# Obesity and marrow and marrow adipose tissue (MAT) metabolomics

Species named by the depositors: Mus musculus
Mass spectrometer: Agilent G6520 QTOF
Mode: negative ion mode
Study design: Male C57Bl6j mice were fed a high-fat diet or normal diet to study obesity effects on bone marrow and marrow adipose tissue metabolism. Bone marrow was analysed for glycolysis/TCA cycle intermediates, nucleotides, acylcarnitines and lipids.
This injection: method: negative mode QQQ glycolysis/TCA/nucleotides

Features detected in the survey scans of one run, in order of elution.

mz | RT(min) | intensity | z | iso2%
472.992 | 17.85 | 1.1e3 | - | -
496.942 | 17.85 | 9.4e2 | - | -
715.127 | 17.85 | 8.8e2 | 1 | -
421.971 | 17.85 | 8.1e2 | - | -
497.032 | 17.85 | 7.8e2 | - | -
267.032 | 17.87 | 9.3e2 | - | -
500.945 | 17.87 | 8.2e2 | - | -
271.028 | 17.88 | 2.2e3 | - | -
484.995 | 17.88 | 2.1e3 | - | -
483.027 | 17.88 | 1.7e3 | - | -
527.041 | 17.88 | 1.5e3 | - | -
801.066 | 17.88 | 8.3e2 | - | -
190.974 | 17.88 | 7.9e2 | - | -
519.256 | 17.90 | 1.0e3 | - | -
241.015 | 17.90 | 9.4e2 | - | -
194.926 | 17.92 | 2.5e3 | - | -
669.014 | 17.92 | 1.9e3 | - | -
745.142 | 17.92 | 8.9e2 | - | -
264.042 | 17.92 | 8.8e2 | - | -
557.053 | 17.93 | 2.5e3 | - | -
271.030 | 17.93 | 1.9e3 | - | -
639.025 | 17.93 | 1.7e3 | - | -
609.032 | 17.93 | 1.7e3 | - | -
434.968 | 17.93 | 1.4e3 | - | -
831.077 | 17.93 | 1.3e3 | - | -
591.018 | 17.93 | 1.1e3 | - | -
553.066 | 17.93 | 9.2e2 | - | -
343.992 | 17.93 | 8.9e2 | - | -
175.938 | 17.93 | 8.6e2 | - | -
524.952 | 17.93 | 8.1e2 | - | -
464.978 | 17.95 | 1.5e3 | - | -
617.023 | 17.95 | 1.4e3 | - | -
861.088 | 17.95 | 1.3e3 | 1 | -
699.024 | 17.95 | 1.3e3 | - | -
312.982 | 17.95 | 1.2e3 | - | -
374.001 | 17.95 | 1.2e3 | - | -
118.943 | 17.95 | 1.1e3 | - | -
621.027 | 17.95 | 9.4e2 | - | -
216.911 | 17.95 | 8.6e2 | - | -
393.008 | 17.97 | 1.7e3 | - | -
312.978 | 17.97 | 1.3e3 | - | -
506.944 | 17.97 | 1.1e3 | - | -
176.933 | 17.97 | 1.0e3 | - | -
160.963 | 17.97 | 9.7e2 | - | -
451.981 | 17.97 | 8.5e2 | - | -
253.915 | 17.98 | 1.0e3 | - | -
188.981 | 17.98 | 8.2e2 | - | -
254.912 | 18.00 | 1.1e3 | - | -
309.103 | 18.02 | 2.0e3 | - | -
163.025 | 18.02 | 1.1e3 | - | -
257.924 | 18.02 | 8.9e2 | - | -
512.955 | 18.02 | 7.7e2 | - | -
492.961 | 18.03 | 9.5e2 | - | -
335.066 | 18.03 | 9.2e2 | - | -
238.981 | 18.03 | 8.3e2 | - | -
405.032 | 18.05 | 1.4e3 | - | -
197.959 | 18.05 | 1.2e3 | - | -
271.941 | 18.05 | 1.1e3 | - | -
119.019 | 18.05 | 8.7e2 | - | -
88.989 | 18.07 | 1.3e3 | - | -
490.279 | 18.07 | 9.1e2 | - | -
269.944 | 18.08 | 1.3e3 | - | -
408.284 | 18.08 | 9.3e2 | - | -
249.977 | 18.10 | 2.3e3 | - | -
454.104 | 18.10 | 1.3e3 | - | -
259.921 | 18.10 | 1.0e3 | - | -
663.348 | 18.12 | 9.0e2 | - | -
491.274 | 18.13 | 8.7e2 | - | -
418.229 | 18.13 | 8.4e2 | - | -
345.093 | 18.15 | 1.9e3 | - | -
268.903 | 18.15 | 1.8e3 | - | -
370.872 | 18.15 | 1.6e3 | - | -
255.825 | 18.15 | 1.5e3 | - | -
335.905 | 18.15 | 1.4e3 | - | -
337.901 | 18.15 | 1.1e3 | - | -
293.892 | 18.15 | 1.1e3 | - | -
502.272 | 18.15 | 9.6e2 | - | -
388.135 | 18.15 | 9.4e2 | - | -
219.848 | 18.15 | 9.1e2 | - | -
253.018 | 18.15 | 8.8e2 | - | -
442.868 | 18.15 | 8.6e2 | - | -
528.303 | 18.15 | 7.8e2 | - | -
209.936 | 18.17 | 2.2e3 | - | -
257.821 | 18.17 | 1.6e3 | - | -
504.299 | 18.17 | 1.5e3 | - | -
418.234 | 18.17 | 1.0e3 | - | -
294.893 | 18.17 | 9.9e2 | - | -
332.921 | 18.17 | 8.2e2 | - | -
474.264 | 18.17 | 8.1e2 | - | -
502.265 | 18.17 | 7.9e2 | - | -
297.824 | 18.18 | 1.4e3 | - | -
250.979 | 18.18 | 1.0e3 | - | -
673.347 | 18.18 | 9.9e2 | 1 | -
219.845 | 18.18 | 9.4e2 | - | -
211.933 | 18.18 | 9.3e2 | - | -
442.874 | 18.18 | 7.9e2 | - | -
255.823 | 18.20 | 1.7e3 | - | -
330.923 | 18.20 | 1.6e3 | - | -
274.053 | 18.20 | 1.5e3 | - | -
515.290 | 18.20 | 1.4e3 | 1 | 91
290.909 | 18.20 | 1.4e3 | - | -
338.896 | 18.20 | 1.1e3 | - | -
447.271 | 18.20 | 1.1e3 | - | -
445.252 | 18.20 | 9.7e2 | - | -
299.823 | 18.20 | 8.8e2 | - | -
499.281 | 18.20 | 8.7e2 | - | -
403.000 | 18.20 | 7.8e2 | - | -
366.902 | 18.22 | 2.4e3 | - | -
195.812 | 18.22 | 2.4e3 | - | -
396.867 | 18.22 | 1.8e3 | 1 | 29
339.037 | 18.22 | 1.8e3 | - | -
199.806 | 18.22 | 1.5e3 | - | -
346.879 | 18.22 | 1.5e3 | - | -
164.836 | 18.22 | 1.2e3 | - | -
637.345 | 18.22 | 9.5e2 | - | -
531.308 | 18.22 | 8.8e2 | - | -
212.931 | 18.22 | 8.3e2 | - | -
486.257 | 18.23 | 1.1e3 | - | -
136.937 | 18.23 | 1.1e3 | - | -
473.274 | 18.25 | 1.3e3 | - | -
464.265 | 18.25 | 8.8e2 | - | -
421.226 | 18.27 | 8.3e2 | - | -
673.351 | 18.28 | 1.0e3 | - | -
390.257 | 18.28 | 8.9e2 | - | -
606.089 | 18.33 | 1.1e3 | - | -
481.995 | 18.33 | 9.7e2 | - | -
272.888 | 18.33 | 8.7e2 | - | -
134.048 | 18.35 | 1.4e3 | - | -
432.023 | 18.35 | 9.8e2 | - | -
372.054 | 18.35 | 8.0e2 | - | -
639.957 | 18.37 | 2.1e3 | 1 | 32
439.053 | 18.37 | 1.9e3 | - | -
576.079 | 18.37 | 1.3e3 | - | -
731.081 | 18.37 | 1.2e3 | 1 | -
517.030 | 18.37 | 1.1e3 | - | -
449.036 | 18.37 | 8.6e2 | - | -
421.989 | 18.37 | 7.8e2 | - | -
717.076 | 18.38 | 2.4e3 | 1 | -
1062.170 | 18.38 | 2.3e3 | 1 | -
528.010 | 18.38 | 1.7e3 | - | -
428.054 | 18.38 | 1.6e3 | - | -
291.085 | 18.38 | 1.5e3 | - | -
419.991 | 18.38 | 1.5e3 | - | -
707.141 | 18.38 | 1.4e3 | - | -
701.109 | 18.38 | 1.3e3 | - | -
384.012 | 18.38 | 1.2e3 | - | -
445.985 | 18.38 | 9.7e2 | - | -
419.035 | 18.38 | 9.4e2 | - | -
730.123 | 18.38 | 9.0e2 | - | -
1064.146 | 18.38 | 8.1e2 | - | -
587.979 | 18.38 | 8.1e2 | 1 | -
773.064 | 18.38 | 8.1e2 | - | -
540.120 | 18.40 | 2.1e3 | 1 | -
657.970 | 18.40 | 1.7e3 | 1 | 30
509.998 | 18.40 | 1.6e3 | 1 | -
211.000 | 18.40 | 1.4e3 | - | -
444.030 | 18.40 | 1.2e3 | - | -
636.101 | 18.40 | 7.8e2 | - | -
560.071 | 18.41 | 8.9e2 | - | -
119.019 | 18.41 | 8.7e2 | - | -
405.020 | 18.43 | 2.1e3 | - | -
194.908 | 18.43 | 1.9e3 | - | -
473.267 | 18.48 | 1.2e3 | - | -
289.916 | 18.50 | 1.4e3 | - | -
112.938 | 18.50 | 1.0e3 | - | -
261.058 | 18.50 | 8.5e2 | - | -
421.228 | 18.50 | 7.9e2 | - | -
517.279 | 18.51 | 1.2e3 | - | -
248.046 | 18.53 | 9.7e2 | - | -
491.267 | 18.53 | 8.7e2 | - | -
211.930 | 18.53 | 7.8e2 | - | -
240.873 | 18.55 | 8.7e2 | - | -
516.286 | 18.56 | 8.9e2 | - | -
513.296 | 18.58 | 1.7e3 | - | -
491.274 | 18.58 | 1.1e3 | - | -
257.821 | 18.60 | 1.6e3 | - | -
330.925 | 18.60 | 1.6e3 | - | -
297.824 | 18.60 | 1.3e3 | - | -
313.910 | 18.60 | 1.1e3 | - | -
389.127 | 18.61 | 7.8e2 | - | -
515.287 | 18.63 | 1.8e3 | - | -
327.019 | 18.63 | 1.7e3 | - | -
270.903 | 18.63 | 1.2e3 | - | -
331.104 | 18.63 | 8.1e2 | - | -
345.092 | 18.65 | 2.3e3 | - | -
164.837 | 18.65 | 1.3e3 | - | -
434.299 | 18.65 | 1.2e3 | - | -
531.304 | 18.65 | 1.0e3 | - | -
311.908 | 18.66 | 1.8e3 | - | -
337.901 | 18.66 | 1.4e3 | - | -
727.365 | 18.66 | 8.3e2 | - | -
388.136 | 18.68 | 9.9e2 | - | -
390.256 | 18.68 | 8.3e2 | - | -
248.046 | 18.68 | 7.9e2 | - | -
637.344 | 18.70 | 1.2e3 | - | -
297.827 | 18.70 | 9.8e2 | - | -
419.216 | 18.70 | 9.5e2 | - | -
532.316 | 18.70 | 8.8e2 | - | -
605.347 | 18.70 | 8.6e2 | - | -
341.035 | 18.71 | 8.7e2 | - | -
513.299 | 18.73 | 1.9e3 | 1 | -
260.922 | 18.73 | 8.9e2 | - | -
502.272 | 18.75 | 1.2e3 | - | -
531.302 | 18.75 | 1.0e3 | - | -
460.235 | 18.75 | 8.9e2 | - | -
579.334 | 18.75 | 8.3e2 | 1 | -
485.271 | 18.76 | 1.0e3 | - | -
402.998 | 18.78 | 1.2e3 | - | -
499.281 | 18.78 | 1.1e3 | - | -
329.095 | 18.78 | 1.1e3 | - | -
268.903 | 18.80 | 2.1e3 | - | -
327.020 | 18.80 | 1.8e3 | - | -
505.282 | 18.80 | 1.6e3 | - | -
176.045 | 18.80 | 1.2e3 | - | -
442.870 | 18.80 | 1.0e3 | - | -
290.910 | 18.81 | 1.4e3 | - | -
491.271 | 18.81 | 1.1e3 | - | -
136.892 | 18.81 | 9.3e2 | - | -
136.938 | 18.81 | 9.2e2 | - | -
119.017 | 18.81 | 8.0e2 | - | -
501.270 | 18.83 | 2.2e3 | - | -
337.902 | 18.83 | 1.4e3 | - | -
486.258 | 18.83 | 1.1e3 | - | -
474.265 | 18.83 | 1.0e3 | - | -
464.270 | 18.83 | 1.0e3 | - | -
514.293 | 18.83 | 1.0e3 | - | -
500.273 | 18.83 | 8.7e2 | - | -
330.923 | 18.85 | 1.8e3 | 1 | -
299.822 | 18.85 | 1.2e3 | - | -
663.347 | 18.85 | 1.0e3 | - | -
317.095 | 18.85 | 8.4e2 | - | -
396.868 | 18.86 | 2.1e3 | - | -
504.298 | 18.88 | 1.8e3 | - | -
449.294 | 18.88 | 1.5e3 | - | -
219.847 | 18.88 | 9.4e2 | - | -
331.107 | 18.88 | 8.1e2 | - | -
209.936 | 18.90 | 2.5e3 | - | -
335.904 | 18.90 | 1.3e3 | - | -
673.343 | 18.90 | 1.1e3 | - | -
348.881 | 18.90 | 1.1e3 | - | -
326.025 | 18.90 | 9.9e2 | - | -
233.061 | 18.90 | 8.7e2 | - | -
544.304 | 18.90 | 7.8e2 | - | -
470.259 | 18.91 | 2.3e3 | - | -
255.825 | 18.91 | 1.8e3 | - | -
529.295 | 18.91 | 1.7e3 | - | -
446.240 | 18.91 | 1.2e3 | - | -
419.212 | 18.91 | 9.8e2 | - | -
435.282 | 18.91 | 8.0e2 | - | -
516.294 | 18.91 | 7.7e2 | - | -
517.283 | 18.93 | 1.6e3 | - | -
257.927 | 18.93 | 1.6e3 | - | -
697.352 | 18.93 | 1.1e3 | - | -
557.084 | 18.93 | 8.0e2 | - | -
699.359 | 18.93 | 8.0e2 | - | -
546.312 | 18.93 | 7.9e2 | - | -
194.909 | 18.95 | 1.4e3 | - | -
527.283 | 18.95 | 1.1e3 | - | -
348.878 | 18.95 | 1.1e3 | - | -
477.268 | 18.95 | 1.1e3 | - | -
447.272 | 18.95 | 1.1e3 | - | -
416.270 | 18.95 | 9.5e2 | - | -
212.933 | 18.95 | 9.3e2 | - | -
475.278 | 18.95 | 8.0e2 | - | -
445.247 | 18.96 | 9.2e2 | - | -
332.917 | 18.96 | 8.9e2 | - | -
289.031 | 18.96 | 8.4e2 | - | -
346.879 | 18.98 | 1.8e3 | - | -
330.927 | 18.98 | 1.7e3 | - | -
339.036 | 18.98 | 1.6e3 | 1 | -
490.284 | 18.98 | 1.5e3 | - | -
313.908 | 18.98 | 1.3e3 | - | -
531.309 | 18.98 | 1.1e3 | - | -
727.363 | 18.98 | 8.0e2 | - | -
506.295 | 18.98 | 7.9e2 | - | -
274.054 | 19.00 | 1.6e3 | - | -
491.265 | 19.00 | 1.0e3 | - | -
390.258 | 19.00 | 7.9e2 | - | -
530.321 | 19.01 | 1.8e3 | - | -
346.068 | 19.01 | 1.5e3 | - | -
194.913 | 19.01 | 1.1e3 | - | -
502.266 | 19.01 | 1.1e3 | - | -
316.065 | 19.01 | 1.1e3 | - | -
401.202 | 19.01 | 7.7e2 | - | -
297.824 | 19.03 | 1.2e3 | - | -
637.337 | 19.03 | 9.1e2 | - | -
440.876 | 19.03 | 8.5e2 | - | -
472.253 | 19.04 | 1.3e3 | - | -
257.929 | 19.04 | 1.3e3 | - | -
347.088 | 19.04 | 1.3e3 | - | -
449.293 | 19.04 | 1.0e3 | - | -
474.257 | 19.04 | 9.7e2 | - | -
419.221 | 19.04 | 8.6e2 | - | -
370.871 | 19.06 | 2.1e3 | - | -
289.911 | 19.06 | 1.9e3 | - | -
294.892 | 19.06 | 1.2e3 | - | -
446.240 | 19.08 | 1.1e3 | - | -
473.271 | 19.09 | 1.5e3 | - | -
136.937 | 19.09 | 1.2e3 | - | -
250.982 | 19.09 | 9.5e2 | - | -
368.886 | 19.09 | 7.9e2 | - | -
276.052 | 19.09 | 7.7e2 | - | -
199.806 | 19.11 | 1.7e3 | - | -
530.326 | 19.11 | 1.7e3 | - | -
330.921 | 19.11 | 1.6e3 | - | -
211.932 | 19.11 | 1.1e3 | - | -
212.932 | 19.13 | 8.9e2 | - | -
527.278 | 19.13 | 8.5e2 | - | -
235.924 | 19.13 | 8.3e2 | - | -
257.820 | 19.16 | 1.5e3 | - | -
96.970 | 19.16 | 8.3e2 | - | -
418.232 | 19.21 | 1.1e3 | - | -
156.945 | 19.21 | 8.2e2 | - | -
233.060 | 19.21 | 8.1e2 | - | -
338.899 | 19.23 | 1.2e3 | - | -
335.908 | 19.23 | 1.0e3 | - | -
293.891 | 19.23 | 9.7e2 | - | -
276.934 | 19.23 | 8.0e2 | - | -
435.287 | 19.24 | 9.3e2 | - | -
346.060 | 19.26 | 7.9e2 | - | -
497.989 | 19.29 | 8.1e2 | - | -
252.926 | 19.31 | 1.2e3 | - | -
168.990 | 19.33 | 9.3e2 | - | -
372.861 | 19.33 | 8.4e2 | - | -
482.010 | 19.34 | 2.2e3 | 1 | -
150.042 | 19.34 | 1.0e3 | - | -
595.987 | 19.36 | 2.4e3 | 1 | -
544.005 | 19.36 | 1.6e3 | 1 | -
763.067 | 19.36 | 1.2e3 | - | -
435.984 | 19.36 | 1.2e3 | - | -
1110.154 | 19.36 | 1.1e3 | 1 | -
655.955 | 19.36 | 9.4e2 | - | -
259.024 | 19.36 | 9.0e2 | - | -
673.964 | 19.36 | 8.9e2 | - | -
390.873 | 19.36 | 8.9e2 | - | -
442.021 | 19.38 | 2.5e3 | - | -
400.007 | 19.38 | 1.3e3 | - | -
577.974 | 19.38 | 1.1e3 | - | -
282.087 | 19.38 | 1.1e3 | - | -
180.522 | 19.38 | 8.8e2 | - | -
465.031 | 19.38 | 7.7e2 | - | -
272.886 | 19.39 | 2.1e3 | - | -
421.014 | 19.39 | 1.6e3 | - | -
195.907 | 19.39 | 1.0e3 | - | -
133.014 | 19.39 | 8.0e2 | - | -
540.055 | 19.43 | 1.1e3 | - | -
136.893 | 19.48 | 1.3e3 | - | -
446.239 | 19.48 | 1.1e3 | - | -
256.237 | 19.48 | 1.0e3 | - | -
440.870 | 19.48 | 8.6e2 | - | -
173.959 | 19.51 | 1.8e3 | - | -
504.302 | 19.51 | 1.3e3 | - | -
531.297 | 19.51 | 9.9e2 | - | -
502.272 | 19.51 | 9.3e2 | - | -
311.908 | 19.53 | 1.7e3 | - | -
330.926 | 19.53 | 1.5e3 | - | -
337.900 | 19.53 | 1.4e3 | - | -
259.925 | 19.53 | 8.7e2 | - | -
442.870 | 19.54 | 1.1e3 | - | -
418.228 | 19.54 | 9.7e2 | - | -
389.120 | 19.54 | 9.2e2 | - | -
299.822 | 19.54 | 8.4e2 | - | -
370.871 | 19.56 | 1.9e3 | - | -
346.879 | 19.56 | 1.6e3 | - | -
850.185 | 19.56 | 1.3e3 | 1 | -
164.837 | 19.56 | 1.3e3 | - | -
485.271 | 19.56 | 1.1e3 | - | -
499.285 | 19.56 | 8.9e2 | - | -
119.018 | 19.58 | 8.4e2 | - | -
477.267 | 19.59 | 1.1e3 | - | -
297.824 | 19.59 | 1.0e3 | - | -
248.046 | 19.59 | 8.2e2 | - | -
401.203 | 19.59 | 7.9e2 | - | -
460.239 | 19.59 | 7.7e2 | - | -
335.905 | 19.61 | 1.3e3 | - | -
502.264 | 19.61 | 1.1e3 | - | -
673.352 | 19.63 | 1.0e3 | - | -
316.064 | 19.63 | 7.9e2 | - | -
289.911 | 19.64 | 1.6e3 | - | -
517.286 | 19.64 | 1.4e3 | 1 | -
260.920 | 19.64 | 8.2e2 | - | -
339.036 | 19.66 | 1.5e3 | - | -
531.309 | 19.66 | 1.1e3 | - | -
294.890 | 19.66 | 9.9e2 | - | -
663.344 | 19.66 | 9.0e2 | 1 | -
671.117 | 19.66 | 8.6e2 | - | -
727.363 | 19.66 | 8.1e2 | 1 | -
209.935 | 19.67 | 2.3e3 | - | -
505.286 | 19.67 | 1.2e3 | - | -
396.867 | 19.69 | 2.1e3 | - | -
470.258 | 19.69 | 1.8e3 | - | -
517.280 | 19.69 | 1.4e3 | - | -
472.252 | 19.69 | 1.4e3 | - | -
219.846 | 19.69 | 1.1e3 | - | -
293.892 | 19.69 | 1.0e3 | - | -
221.846 | 19.69 | 8.0e2 | - | -
330.922 | 19.71 | 1.9e3 | - | -
257.926 | 19.71 | 1.5e3 | - | -
257.820 | 19.72 | 1.4e3 | - | -
637.343 | 19.72 | 1.1e3 | 1 | -
